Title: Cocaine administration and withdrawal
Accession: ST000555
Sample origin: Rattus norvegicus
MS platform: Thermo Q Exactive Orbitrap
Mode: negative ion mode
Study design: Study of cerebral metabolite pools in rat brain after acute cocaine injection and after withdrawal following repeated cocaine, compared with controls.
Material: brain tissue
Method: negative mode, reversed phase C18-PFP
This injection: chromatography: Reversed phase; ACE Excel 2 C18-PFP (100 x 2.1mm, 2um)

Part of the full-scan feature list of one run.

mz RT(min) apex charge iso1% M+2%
372.1 0.77 9.3e3 - - -
278.2 0.77 8.5e3 - - -
532.0 0.77 6.5e3 - - -
707.1 0.77 6.3e3 - - -
610.0 0.77 6.1e3 - - -
160.1 0.78 1.4e4 - - -
274.2 0.78 1.0e4 - - -
251.2 0.78 1.0e4 - - -
414.0 0.78 9.4e3 - - -
528.1 0.78 6.6e3 - - -
531.2 0.78 6.0e3 - - -
230.1 0.78 5.7e3 - - -
771.1 0.79 2.3e4 1 24 8
305.2 0.79 1.2e4 - - -
351.1 0.79 1.1e4 - - -
441.2 0.79 8.5e3 - - -
275.2 0.79 6.5e3 - - -
493.0 0.79 6.3e3 1 30 21
291.1 0.79 6.2e3 - - -
658.1 0.80 2.9e4 1 28 -
756.9 0.80 2.4e4 1 28 20
485.0 0.80 2.0e4 - - -
239.2 0.80 1.3e4 - - -
691.2 0.80 7.4e3 1 51 -
267.1 0.80 7.3e3 - - -
256.2 0.80 2.8e4 1 18 -
383.2 0.80 2.7e4 - - -
335.1 0.80 2.6e4 1 15 -
601.2 0.80 2.2e4 1 48 9
844.9 0.80 2.1e4 1 32 -
424.4 0.80 1.2e4 - - -
340.4 0.80 1.1e4 - - -
714.1 0.80 7.7e3 - - -
759.8 0.80 7.6e3 - - -
525.2 0.80 6.4e3 1 30 -
564.6 0.81 9.3e3 - - -
85.0 0.81 6.1e3 - - -
86.0 0.81 6.0e3 - - -
705.2 0.81 5.9e3 - - -
892.9 0.82 2.4e4 1 37 -
